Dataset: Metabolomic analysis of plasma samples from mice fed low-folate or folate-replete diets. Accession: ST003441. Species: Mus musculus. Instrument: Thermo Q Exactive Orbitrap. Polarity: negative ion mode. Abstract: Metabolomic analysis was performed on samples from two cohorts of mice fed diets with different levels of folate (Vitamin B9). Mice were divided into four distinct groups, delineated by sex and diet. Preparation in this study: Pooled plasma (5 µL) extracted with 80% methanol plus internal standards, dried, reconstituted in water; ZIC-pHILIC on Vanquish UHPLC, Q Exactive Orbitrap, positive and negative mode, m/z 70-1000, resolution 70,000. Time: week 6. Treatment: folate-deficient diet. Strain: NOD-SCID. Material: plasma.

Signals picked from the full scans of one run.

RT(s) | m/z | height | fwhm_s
304 | 174.093 | 2.8e4 | 12
304 | 181.062 | 2.5e4 | 93
306 | 339.039 | 6.5e4 | 26
306 | 585.090 | 3.2e4 | 19
306 | 427.030 | 2.5e4 | 18
307 | 135.045 | 1.2e5 | 22
307 | 175.025 | 6.8e4 | 17
307 | 133.051 | 6.2e4 | 43
307 | 385.188 | 3.9e4 | 25
307 | 267.060 | 3.0e4 | 16
307 | 381.014 | 3.0e4 | 16
307 | 279.164 | 2.9e4 | 173
307 | 194.083 | 2.6e4 | 88
307 | 440.980 | 2.6e4 | 17
307 | 144.067 | 2.4e4 | 30
308 | 245.078 | 1.7e5 | 17
308 | 355.017 | 1.5e5 | 17
308 | 163.041 | 1.1e5 | 18
308 | 264.001 | 3.2e4 | 19
308 | 410.159 | 3.1e4 | 18
308 | 203.033 | 3.0e4 | 18
308 | 432.994 | 2.4e4 | 8
308 | 159.030 | 2.4e4 | 28
309 | 363.003 | 7.3e4 | 18
309 | 197.032 | 5.3e4 | 16
309 | 167.035 | 5.2e4 | 18
309 | 190.073 | 4.1e4 | 20
309 | 219.172 | 3.7e4 | 31
309 | 119.050 | 3.6e4 | 15
309 | 414.097 | 3.2e4 | 35
309 | 362.006 | 2.5e4 | 17
313 | 123.045 | 3.9e4 | 18
313 | 198.025 | 3.8e4 | 16
313 | 436.859 | 2.5e4 | 91
314 | 142.051 | 8.4e4 | 26
315 | 219.940 | 2.6e4 | 41
316 | 206.951 | 2.7e4 | 84
318 | 326.126 | 7.2e4 | 25
318 | 269.067 | 4.0e4 | 23
319 | 117.037 | 4.1e4 | 16
320 | 215.130 | 2.7e4 | 46
320 | 336.153 | 2.6e4 | 20
320 | 187.098 | 2.5e4 | 38
320 | 122.073 | 2.4e4 | 163
321 | 91.040 | 1.4e5 | 16
321 | 253.120 | 6.9e4 | 22
321 | 380.863 | 3.8e4 | 57
321 | 187.867 | 2.7e4 | 67
322 | 220.977 | 7.5e4 | 13
322 | 474.844 | 6.1e4 | 57
326 | 226.084 | 7.1e4 | 18
326 | 166.994 | 3.3e4 | 36
326 | 209.828 | 2.4e4 | 65
327 | 263.024 | 7.2e4 | 16
327 | 571.302 | 5.5e4 | 35
328 | 297.918 | 3.6e4 | 202
330 | 228.932 | 3.8e4 | 31
332 | 292.892 | 9.8e4 | 35
332 | 467.142 | 5.7e4 | 35
332 | 428.289 | 4.7e4 | 25
332 | 827.076 | 3.7e4 | 26
332 | 166.048 | 2.8e4 | 28
332 | 170.102 | 2.7e4 | 39
333 | 396.866 | 9.0e4 | 50
333 | 343.065 | 6.5e4 | 43
333 | 284.126 | 5.4e4 | 54
333 | 244.120 | 3.5e4 | 37
333 | 170.083 | 3.1e4 | 15
333 | 859.538 | 2.9e4 | 76
333 | 298.762 | 2.6e4 | 39
333 | 370.870 | 2.4e4 | 31
334 | 411.091 | 8.3e4 | 58
334 | 172.098 | 7.1e4 | 27
334 | 310.903 | 5.5e4 | 26
334 | 381.044 | 5.3e4 | 19
334 | 135.945 | 5.3e4 | 234
334 | 312.732 | 3.2e4 | 37
336 | 221.801 | 2.2e5 | 24
336 | 265.148 | 1.0e5 | 114
336 | 89.020 | 8.8e4 | 9
336 | 180.034 | 7.8e4 | 49
336 | 427.119 | 6.5e4 | 23
336 | 130.094 | 6.0e4 | 8
336 | 466.107 | 4.1e4 | 24
336 | 299.158 | 3.9e4 | 30
336 | 861.557 | 3.9e4 | 37
336 | 461.161 | 3.8e4 | 223
336 | 130.051 | 3.6e4 | 24
336 | 297.244 | 3.2e4 | 224
336 | 833.524 | 3.0e4 | 42
336 | 248.151 | 2.9e4 | 17
336 | 210.932 | 2.5e4 | 8
336 | 91.030 | 2.5e4 | 8
337 | 160.062 | 2.6e5 | 21
337 | 292.141 | 2.4e5 | 25
337 | 103.015 | 1.1e5 | 13
337 | 826.742 | 9.1e4 | 74
337 | 419.012 | 9.1e4 | 52
337 | 115.021 | 7.0e4 | 4
337 | 164.117 | 3.4e4 | 57
337 | 240.144 | 2.7e4 | 177
337 | 357.885 | 2.6e4 | 37
337 | 398.874 | 2.5e4 | 42
337 | 314.888 | 2.4e4 | 70
338 | 317.052 | 1.1e5 | 19
338 | 470.010 | 5.7e4 | 101
338 | 328.156 | 4.5e4 | 14
338 | 254.104 | 4.0e4 | 62
338 | 141.056 | 2.7e4 | 154
339 | 125.900 | 2.3e5 | 43
339 | 311.070 | 1.1e5 | 15
339 | 144.046 | 5.5e4 | 16
339 | 207.078 | 5.4e4 | 19
339 | 114.902 | 4.1e4 | 38
339 | 130.126 | 3.8e4 | 16
339 | 491.992 | 3.5e4 | 164
339 | 239.112 | 3.5e4 | 26
339 | 146.061 | 3.3e4 | 20
339 | 421.009 | 3.3e4 | 132
339 | 228.126 | 3.2e4 | 41
340 | 187.049 | 1.5e5 | 5
340 | 444.942 | 9.3e4 | 16
340 | 100.986 | 8.6e4 | 382
340 | 190.051 | 7.3e4 | 17
340 | 386.183 | 5.2e4 | 21
340 | 311.170 | 5.1e4 | 54
340 | 324.095 | 4.7e4 | 15
340 | 258.080 | 4.4e4 | 13
340 | 95.025 | 3.7e4 | 272
340 | 489.976 | 3.6e4 | 16
340 | 120.997 | 3.3e4 | 66
341 | 216.831 | 1.3e5 | 236
341 | 290.182 | 8.2e4 | 18
341 | 426.931 | 7.7e4 | 15
341 | 272.980 | 6.2e4 | 14
341 | 114.024 | 5.7e4 | 14
341 | 187.033 | 5.4e4 | 6
341 | 367.964 | 4.7e4 | 14
341 | 177.958 | 4.0e4 | 19
341 | 226.969 | 3.8e4 | 12
341 | 142.088 | 3.6e4 | 19
341 | 133.032 | 3.3e4 | 18
341 | 204.088 | 3.2e4 | 12
341 | 390.159 | 3.1e4 | 9
341 | 311.115 | 2.9e4 | 14
341 | 269.249 | 2.8e4 | 20
341 | 139.052 | 2.8e4 | 24
343 | 283.165 | 2.5e5 | 16
343 | 89.046 | 1.9e5 | 8
343 | 272.973 | 1.4e5 | 16
343 | 347.957 | 1.1e5 | 16
343 | 136.101 | 1.1e5 | 16
343 | 289.986 | 8.2e4 | 16
343 | 170.080 | 7.2e4 | 16
343 | 71.014 | 6.6e4 | 19
343 | 79.957 | 6.1e4 | 14
343 | 290.984 | 5.9e4 | 15
343 | 392.033 | 4.1e4 | 51
343 | 156.956 | 3.7e4 | 42
343 | 145.124 | 3.6e4 | 21
343 | 221.183 | 3.3e4 | 158
343 | 172.962 | 3.2e4 | 6
343 | 132.930 | 3.1e4 | 94
343 | 242.177 | 2.9e4 | 28
343 | 90.954 | 2.7e4 | 149
343 | 406.903 | 2.7e4 | 38
343 | 252.964 | 2.6e4 | 9
344 | 825.740 | 1.6e5 | 76
344 | 341.176 | 9.6e4 | 21
344 | 192.002 | 6.5e4 | 16
344 | 223.040 | 6.2e4 | 15
344 | 414.877 | 5.0e4 | 24
344 | 234.922 | 4.7e4 | 37
344 | 237.006 | 4.6e4 | 12
344 | 138.860 | 4.4e4 | 16
344 | 276.045 | 4.3e4 | 16
344 | 211.009 | 3.9e4 | 14
344 | 262.990 | 3.9e4 | 16
344 | 301.153 | 3.3e4 | 24
344 | 118.041 | 3.3e4 | 81
344 | 172.955 | 3.0e4 | 28
344 | 196.098 | 2.5e4 | 33
345 | 366.964 | 2.6e5 | 16
345 | 271.975 | 2.6e5 | 14
345 | 192.999 | 2.5e5 | 15
345 | 87.009 | 2.2e5 | 14
345 | 221.013 | 1.9e5 | 13
345 | 125.900 | 1.8e5 | 7
345 | 287.990 | 1.7e5 | 16
345 | 826.408 | 1.5e5 | 82
345 | 335.903 | 9.9e4 | 27
345 | 261.079 | 7.8e4 | 13
345 | 365.968 | 7.3e4 | 15
345 | 350.950 | 5.2e4 | 12
345 | 208.935 | 4.9e4 | 39
345 | 193.072 | 4.8e4 | 14
345 | 236.086 | 2.6e4 | 12
345 | 430.092 | 2.6e4 | 20
345 | 443.945 | 2.6e4 | 7
346 | 115.021 | 2.4e5 | 13
346 | 116.935 | 2.3e5 | 438
346 | 330.943 | 7.8e4 | 14
346 | 174.041 | 5.7e4 | 6
346 | 355.099 | 4.1e4 | 50
346 | 298.990 | 3.7e4 | 8
346 | 194.119 | 3.6e4 | 66
346 | 409.048 | 2.6e4 | 15
346 | 118.051 | 2.5e4 | 14
346 | 279.907 | 2.4e4 | 18
347 | 826.074 | 2.6e5 | 69
347 | 201.058 | 2.2e5 | 11
347 | 89.047 | 1.7e5 | 11
347 | 257.925 | 9.8e4 | 245
347 | 243.124 | 7.0e4 | 22
347 | 134.974 | 5.5e4 | 27
347 | 269.213 | 3.4e4 | 16
347 | 302.929 | 3.2e4 | 9
347 | 151.077 | 3.1e4 | 24
347 | 172.062 | 2.9e4 | 97
347 | 155.083 | 2.7e4 | 66
349 | 235.083 | 1.6e5 | 15
349 | 89.029 | 1.2e5 | 12
349 | 89.029 | 8.8e4 | 16
349 | 203.869 | 6.5e4 | 150
349 | 89.035 | 6.2e4 | 7
349 | 107.050 | 4.8e4 | 16
349 | 290.030 | 4.1e4 | 61
349 | 368.961 | 3.9e4 | 13
349 | 250.037 | 3.2e4 | 74
349 | 309.183 | 3.0e4 | 7
350 | 194.940 | 6.7e4 | 22
350 | 200.062 | 5.0e4 | 13
350 | 187.073 | 3.8e4 | 15
350 | 206.951 | 3.5e4 | 25
350 | 390.951 | 3.5e4 | 9
350 | 371.067 | 3.1e4 | 38
350 | 152.072 | 2.9e4 | 244
350 | 141.056 | 2.7e4 | 55
350 | 93.019 | 2.6e4 | 64
350 | 227.130 | 2.5e4 | 13
350 | 833.523 | 2.5e4 | 18
351 | 298.914 | 1.5e5 | 206
351 | 285.800 | 5.6e4 | 155
351 | 312.012 | 5.5e4 | 52
351 | 301.057 | 5.2e4 | 18
351 | 221.119 | 2.8e4 | 7
351 | 137.941 | 2.6e4 | 14
352 | 73.030 | 1.3e5 | 24
352 | 368.012 | 7.7e4 | 23
352 | 205.868 | 6.2e4 | 141
352 | 162.961 | 5.8e4 | 75
352 | 199.001 | 5.4e4 | 301
352 | 379.910 | 2.6e4 | 22
353 | 188.940 | 6.7e4 | 32
353 | 100.004 | 3.2e4 | 30
353 | 287.798 | 2.9e4 | 11
354 | 248.060 | 4.3e4 | 25
354 | 868.575 | 3.1e4 | 39
356 | 346.925 | 4.9e4 | 10
356 | 268.947 | 3.8e4 | 11
356 | 251.033 | 3.2e4 | 8
356 | 150.056 | 2.4e4 | 27
357 | 159.887 | 7.2e4 | 12
357 | 273.077 | 5.4e4 | 10
357 | 204.914 | 4.5e4 | 64
357 | 398.874 | 2.6e4 | 19
358 | 146.966 | 6.5e4 | 8
358 | 161.885 | 4.7e4 | 12
358 | 215.065 | 4.2e4 | 13
359 | 235.954 | 1.8e5 | 13
359 | 444.200 | 3.5e4 | 21
360 | 313.932 | 1.6e5 | 15
363 | 150.921 | 3.4e4 | 13
363 | 352.052 | 2.6e4 | 5
364 | 263.078 | 4.1e4 | 15
364 | 357.885 | 2.4e4 | 26
365 | 334.028 | 7.7e4 | 12
365 | 122.073 | 3.4e4 | 38
366 | 130.093 | 6.1e4 | 18
366 | 235.040 | 4.0e4 | 14
366 | 128.072 | 2.5e4 | 52
366 | 282.099 | 2.5e4 | 18
368 | 304.053 | 2.5e5 | 12
368 | 130.084 | 5.4e4 | 8
368 | 330.070 | 4.1e4 | 15
368 | 430.092 | 3.2e4 | 18
368 | 130.051 | 2.5e4 | 13
369 | 557.138 | 7.0e4 | 12
369 | 351.057 | 3.6e4 | 17
370 | 535.155 | 9.8e4 | 13
370 | 329.049 | 9.0e4 | 18
370 | 268.071 | 7.8e4 | 17
370 | 136.101 | 7.1e4 | 15
370 | 305.030 | 5.0e4 | 15
370 | 395.021 | 4.7e4 | 15
370 | 471.008 | 3.3e4 | 14
370 | 159.030 | 3.3e4 | 45
370 | 478.100 | 2.7e4 | 14
370 | 420.151 | 2.4e4 | 11
370 | 405.019 | 2.4e4 | 8
371 | 449.026 | 2.1e5 | 18
371 | 478.162 | 1.5e5 | 17
371 | 173.010 | 8.4e4 | 17
371 | 311.071 | 6.4e4 | 13
371 | 543.141 | 5.7e4 | 13
371 | 448.029 | 5.0e4 | 18
371 | 169.018 | 5.0e4 | 12
371 | 154.063 | 4.6e4 | 27
371 | 206.972 | 4.0e4 | 11
371 | 230.115 | 4.0e4 | 15
371 | 474.844 | 3.7e4 | 91
371 | 406.136 | 3.6e4 | 11
371 | 441.040 | 3.5e4 | 14
371 | 371.048 | 2.7e4 | 12
371 | 178.073 | 2.7e4 | 13
371 | 181.037 | 2.6e4 | 9
371 | 858.529 | 2.6e4 | 43
371 | 500.144 | 2.5e4 | 11
372 | 527.003 | 8.1e4 | 15
372 | 116.036 | 7.8e4 | 17
372 | 157.013 | 5.5e4 | 17
372 | 343.065 | 5.4e4 | 15
372 | 170.083 | 4.8e4 | 85
372 | 293.071 | 3.4e4 | 19
372 | 131.085 | 2.8e4 | 21
373 | 111.020 | 1.6e5 | 5
373 | 116.072 | 9.6e4 | 17
373 | 267.068 | 7.6e4 | 17
373 | 456.118 | 4.4e4 | 17
373 | 110.073 | 2.6e4 | 20
375 | 210.114 | 2.6e4 | 27
376 | 166.994 | 3.2e4 | 158
377 | 217.083 | 1.2e5 | 15
377 | 133.051 | 3.7e4 | 9
378 | 119.035 | 2.7e5 | 14
378 | 396.117 | 9.7e4 | 11
378 | 493.146 | 7.4e4 | 13
378 | 128.030 | 4.9e4 | 12
378 | 203.071 | 4.4e4 | 18
378 | 216.969 | 4.1e4 | 17
378 | 92.026 | 2.9e4 | 32
378 | 311.115 | 2.8e4 | 46
379 | 299.069 | 8.8e4 | 14
379 | 319.078 | 7.8e4 | 17
379 | 188.037 | 6.0e4 | 22
379 | 226.802 | 5.9e4 | 14
379 | 418.099 | 4.5e4 | 9
379 | 203.092 | 4.3e4 | 19
379 | 167.054 | 3.4e4 | 180
379 | 281.151 | 3.3e4 | 81
379 | 313.737 | 2.8e4 | 7
379 | 515.128 | 2.8e4 | 8
381 | 126.905 | 1.5e5 | 12
381 | 215.838 | 1.5e5 | 13
381 | 289.141 | 1.1e5 | 18
381 | 224.804 | 8.7e4 | 11
381 | 279.060 | 8.7e4 | 12
381 | 217.836 | 6.8e4 | 13
381 | 323.009 | 5.7e4 | 21
381 | 295.771 | 5.7e4 | 13
381 | 297.769 | 5.4e4 | 14
381 | 131.010 | 4.9e4 | 12
381 | 128.041 | 4.8e4 | 13
381 | 129.033 | 4.0e4 | 13
381 | 164.036 | 3.0e4 | 6
381 | 359.133 | 2.8e4 | 27
382 | 134.050 | 2.8e5 | 14
382 | 150.018 | 1.3e5 | 15
382 | 303.998 | 8.0e4 | 15
382 | 204.080 | 7.4e4 | 7
382 | 100.041 | 5.5e4 | 17
382 | 190.010 | 4.6e4 | 14
382 | 320.063 | 4.5e4 | 18
383 | 339.124 | 9.5e4 | 15
383 | 162.078 | 7.5e4 | 14
383 | 159.093 | 5.7e4 | 17
383 | 325.092 | 5.5e4 | 18
383 | 300.987 | 5.2e4 | 15
383 | 223.009 | 3.9e4 | 20
383 | 308.015 | 3.7e4 | 15
383 | 242.104 | 3.5e4 | 126
383 | 305.083 | 3.4e4 | 12
383 | 194.083 | 2.8e4 | 60
383 | 329.023 | 2.6e4 | 19
383 | 196.098 | 2.5e4 | 9
384 | 139.052 | 2.5e5 | 15
384 | 445.130 | 6.7e4 | 12
384 | 96.009 | 4.3e4 | 151
384 | 484.994 | 4.2e4 | 25
384 | 253.020 | 3.3e4 | 20
384 | 194.119 | 3.3e4 | 45
384 | 861.556 | 3.3e4 | 131
384 | 173.082 | 2.9e4 | 52
384 | 121.041 | 2.9e4 | 39
384 | 406.954 | 2.5e4 | 6
384 | 308.082 | 2.4e4 | 7
385 | 354.108 | 2.4e5 | 13
385 | 379.979 | 2.2e5 | 17
385 | 303.001 | 9.9e4 | 17
385 | 455.026 | 9.7e4 | 15
